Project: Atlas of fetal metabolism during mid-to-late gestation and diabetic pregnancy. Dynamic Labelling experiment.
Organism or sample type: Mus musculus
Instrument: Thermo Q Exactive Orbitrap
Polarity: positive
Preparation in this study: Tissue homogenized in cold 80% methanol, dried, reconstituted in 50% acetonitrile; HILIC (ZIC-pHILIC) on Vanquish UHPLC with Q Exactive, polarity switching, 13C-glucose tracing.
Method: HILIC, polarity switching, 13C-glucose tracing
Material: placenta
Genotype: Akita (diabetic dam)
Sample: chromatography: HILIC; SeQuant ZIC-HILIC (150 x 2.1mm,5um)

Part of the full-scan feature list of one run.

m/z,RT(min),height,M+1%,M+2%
238.1790,20.46,3.3e3,-,-
454.8127,20.46,2.8e3,-,-
144.0425,20.51,1.6e4,-,-
212.0766,20.51,8.0e3,-,-
308.0898,20.51,5.7e3,-,-
276.9400,20.51,5.5e3,-,-
138.0910,20.51,4.6e3,-,-
676.7965,20.51,4.0e3,-,-
151.0862,20.51,3.3e3,-,-
152.1066,20.51,3.0e3,-,-
794.7660,20.51,2.8e3,-,-
277.0939,20.56,7.9e3,-,-
334.9595,20.56,5.5e3,-,-
278.9403,20.56,4.8e3,-,-
200.1276,20.56,3.6e3,-,-
129.1272,20.56,3.3e3,-,-
313.9820,20.62,5.2e3,-,-
176.0914,20.62,4.3e3,-,-
215.0156,20.62,3.7e3,-,-
421.1714,20.68,3.5e3,-,-
147.0760,20.68,3.3e3,-,-
394.8750,20.73,5.0e3,-,-
498.8466,20.73,5.0e3,-,-
140.0815,20.73,3.7e3,-,-
212.1142,20.78,6.4e3,-,-
144.0652,20.78,5.6e3,-,-
240.1698,20.78,4.2e3,-,-
169.1331,20.78,4.0e3,-,-
274.9307,20.78,3.4e3,-,-
168.1015,20.78,3.4e3,-,-
133.0857,20.78,3.2e3,-,-
271.2255,20.78,3.0e3,-,-
149.0261,20.78,3.0e3,-,-
338.9067,20.84,1.5e4,-,-
312.9431,20.84,8.5e3,-,-
545.9964,20.84,7.4e3,-,-
199.1324,20.84,3.0e3,-,-
212.1082,20.89,1.6e4,-,-
555.8128,20.89,3.8e3,-,-
85.0763,20.89,3.8e3,-,-
